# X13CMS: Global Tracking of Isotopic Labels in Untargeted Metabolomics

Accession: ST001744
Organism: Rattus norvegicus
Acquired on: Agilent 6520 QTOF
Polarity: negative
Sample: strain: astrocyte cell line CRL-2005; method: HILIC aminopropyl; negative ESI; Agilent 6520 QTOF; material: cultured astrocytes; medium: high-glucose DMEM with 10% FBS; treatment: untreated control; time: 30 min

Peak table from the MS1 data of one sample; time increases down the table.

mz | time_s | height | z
1277.521 | 976 | 4.1e3 | -
885.487 | 976 | 2.6e3 | -
1378.989 | 976 | 2.5e3 | -
171.033 | 976 | 2.3e3 | -
1114.523 | 977 | 4.3e3 | 2
786.017 | 977 | 4.2e3 | -
1143.508 | 977 | 4.1e3 | -
1254.478 | 977 | 3.5e3 | -
992.028 | 977 | 3.2e3 | -
1321.004 | 977 | 2.9e3 | -
1539.993 | 977 | 2.7e3 | -
891.012 | 978 | 5.2e3 | -
1348.993 | 978 | 3.6e3 | -
1232.002 | 978 | 2.7e3 | -
1416.986 | 978 | 2.6e3 | -
1209.022 | 978 | 2.5e3 | -
1473.007 | 978 | 2.4e3 | -
1211.982 | 979 | 4.5e3 | -
1418.454 | 979 | 2.7e3 | -
1459.992 | 979 | 2.7e3 | -
1247.004 | 979 | 2.4e3 | -
1073.524 | 979 | 5.2e3 | -
1306.986 | 979 | 4.3e3 | -
1387.985 | 979 | 3.6e3 | -
1359.531 | 979 | 2.9e3 | -
591.042 | 979 | 2.6e3 | -
130.052 | 980 | 3.8e3 | -
1342.006 | 980 | 2.8e3 | -
786.520 | 980 | 2.8e3 | -
1255.479 | 980 | 2.3e3 | -
1060.991 | 981 | 6.4e3 | -
1320.007 | 981 | 3.0e3 | -
1085.526 | 981 | 2.9e3 | -
1404.979 | 981 | 2.7e3 | -
1485.000 | 981 | 2.6e3 | -
1211.005 | 981 | 2.4e3 | -
978.989 | 982 | 6.5e3 | -
1102.997 | 982 | 5.7e3 | -
768.012 | 982 | 4.5e3 | -
1470.988 | 982 | 3.2e3 | -
1371.530 | 982 | 2.6e3 | -
1004.523 | 982 | 2.5e3 | -
1364.975 | 982 | 2.5e3 | -
1265.657 | 982 | 2.3e3 | -
1445.996 | 983 | 2.6e3 | -
1256.000 | 983 | 2.3e3 | -
1418.988 | 984 | 3.0e3 | -
1033.517 | 984 | 2.7e3 | -
1389.498 | 984 | 2.4e3 | 2
1500.989 | 985 | 2.7e3 | -
1185.509 | 985 | 2.6e3 | -
1060.495 | 986 | 4.8e3 | -
910.032 | 986 | 3.1e3 | -
1421.988 | 986 | 2.7e3 | -
837.080 | 986 | 2.4e3 | -
1289.539 | 987 | 3.4e3 | -
1336.980 | 987 | 3.4e3 | -
967.991 | 987 | 3.2e3 | -
1458.980 | 987 | 2.7e3 | -
1319.515 | 987 | 2.5e3 | -
422.937 | 988 | 3.2e3 | -
337.234 | 988 | 2.8e3 | -
1034.517 | 988 | 2.5e3 | -
1273.004 | 988 | 2.4e3 | -
1494.994 | 988 | 2.3e3 | -
980.006 | 989 | 3.7e3 | -
1199.989 | 989 | 3.2e3 | -
1331.002 | 989 | 2.8e3 | -
1225.508 | 990 | 4.1e3 | -
839.008 | 990 | 3.2e3 | -
744.505 | 990 | 2.7e3 | -
1033.023 | 990 | 2.7e3 | -
1330.530 | 990 | 2.6e3 | -
1540.983 | 990 | 2.5e3 | -
998.007 | 990 | 2.4e3 | -
869.027 | 990 | 2.4e3 | -
1074.517 | 991 | 2.8e3 | -
1202.986 | 991 | 2.5e3 | -
1285.995 | 991 | 2.5e3 | -
844.485 | 991 | 2.3e3 | -
581.056 | 992 | 3.8e3 | -
720.007 | 992 | 3.8e3 | -
1416.981 | 992 | 2.7e3 | -
963.523 | 992 | 2.6e3 | -
1327.996 | 992 | 2.4e3 | -
334.048 | 993 | 1.2e4 | -
252.045 | 993 | 7.0e3 | -
882.030 | 993 | 2.9e3 | -
1313.993 | 993 | 2.8e3 | -
1007.477 | 993 | 2.3e3 | -
1377.979 | 994 | 3.2e3 | -
1268.010 | 994 | 2.8e3 | -
951.513 | 994 | 2.6e3 | -
1267.484 | 994 | 2.6e3 | -
1255.483 | 994 | 2.6e3 | -
1131.990 | 994 | 3.6e3 | -
1459.980 | 994 | 2.7e3 | -
1045.524 | 994 | 2.6e3 | 2
1062.508 | 995 | 2.8e3 | -
1245.998 | 995 | 2.6e3 | -
910.514 | 995 | 2.4e3 | -
1128.026 | 995 | 2.4e3 | -
1020.504 | 996 | 5.1e3 | 1
417.050 | 996 | 2.6e3 | -
997.996 | 996 | 2.5e3 | -
1539.985 | 997 | 2.4e3 | -
1050.497 | 997 | 2.4e3 | -
883.988 | 998 | 4.2e3 | -
1295.487 | 998 | 3.1e3 | -
1220.000 | 998 | 2.5e3 | -
61.020 | 998 | 2.5e3 | -
727.002 | 998 | 2.4e3 | -
745.042 | 999 | 4.8e3 | -
1172.480 | 999 | 3.5e3 | -
964.029 | 999 | 3.2e3 | -
1279.998 | 999 | 2.9e3 | -
1212.476 | 999 | 2.7e3 | -
1366.983 | 999 | 2.6e3 | -
638.013 | 999 | 2.6e3 | -
1256.995 | 999 | 2.4e3 | -
744.502 | 999 | 2.3e3 | -
1376.978 | 1000 | 3.4e3 | -
800.030 | 1000 | 2.4e3 | -
695.062 | 1001 | 4.5e3 | -
171.035 | 1001 | 3.3e3 | -
1254.482 | 1001 | 3.2e3 | -
1296.990 | 1001 | 2.9e3 | -
1448.980 | 1001 | 2.8e3 | 1
1103.509 | 1001 | 2.6e3 | -
1377.471 | 1001 | 2.4e3 | -
1294.464 | 1001 | 2.4e3 | -
1213.485 | 1002 | 3.5e3 | -
1445.977 | 1002 | 2.6e3 | -
980.509 | 1002 | 2.6e3 | -
1269.001 | 1002 | 2.4e3 | -
1433.978 | 1002 | 2.4e3 | -
1334.984 | 1003 | 3.1e3 | -
1278.535 | 1003 | 2.8e3 | -
1351.983 | 1003 | 2.6e3 | -
1493.993 | 1003 | 2.4e3 | -
1144.506 | 1003 | 2.4e3 | -
1022.038 | 1004 | 3.7e3 | -
504.976 | 1004 | 3.7e3 | -
1104.026 | 1004 | 3.2e3 | -
192.066 | 1004 | 2.9e3 | -
1091.498 | 1004 | 2.7e3 | -
998.012 | 1004 | 2.6e3 | -
1226.497 | 1004 | 2.5e3 | -
672.079 | 1005 | 9.1e3 | -
1049.991 | 1005 | 3.6e3 | -
1452.995 | 1005 | 2.8e3 | -
1319.517 | 1005 | 2.3e3 | -
858.055 | 1006 | 7.2e3 | -
1240.979 | 1006 | 3.7e3 | -
869.024 | 1006 | 2.4e3 | -
340.936 | 1007 | 3.4e3 | -
1269.977 | 1007 | 2.7e3 | -
1285.981 | 1007 | 2.5e3 | -
1185.506 | 1007 | 2.4e3 | 2
554.034 | 1007 | 2.4e3 | -
1363.984 | 1007 | 2.4e3 | -
1253.474 | 1007 | 2.4e3 | -
703.002 | 1008 | 3.0e3 | -
1214.998 | 1008 | 2.7e3 | -
1313.980 | 1008 | 2.7e3 | -
1255.991 | 1008 | 2.6e3 | -
918.061 | 1008 | 2.6e3 | -
1231.994 | 1008 | 2.6e3 | -
1320.995 | 1008 | 2.6e3 | -
1348.504 | 1008 | 2.5e3 | -
1367.982 | 1008 | 2.5e3 | -
1378.985 | 1008 | 2.5e3 | -
1078.481 | 1008 | 2.3e3 | -
1477.977 | 1008 | 2.3e3 | -
426.073 | 1009 | 1.1e4 | -
754.080 | 1009 | 7.0e3 | -
834.008 | 1009 | 3.4e3 | -
1307.978 | 1009 | 3.2e3 | -
1283.480 | 1009 | 2.8e3 | -
1050.492 | 1009 | 2.7e3 | -
837.076 | 1009 | 2.6e3 | -
1161.994 | 1009 | 2.6e3 | -
1297.986 | 1009 | 2.5e3 | -
181.068 | 1010 | 1.1e4 | -
508.075 | 1010 | 7.4e3 | -
613.060 | 1010 | 4.2e3 | -
531.058 | 1010 | 3.7e3 | -
731.984 | 1010 | 3.5e3 | -
238.024 | 1010 | 2.9e3 | -
366.052 | 1010 | 1.2e4 | -
897.502 | 1010 | 4.5e3 | 1
1254.992 | 1010 | 3.5e3 | -
1089.474 | 1010 | 3.0e3 | -
1132.499 | 1010 | 2.5e3 | -
344.071 | 1011 | 1.2e4 | -
590.077 | 1011 | 7.5e3 | -
856.501 | 1011 | 4.5e3 | -
1266.485 | 1011 | 3.5e3 | -
1273.991 | 1011 | 2.6e3 | -
1407.980 | 1011 | 2.5e3 | -
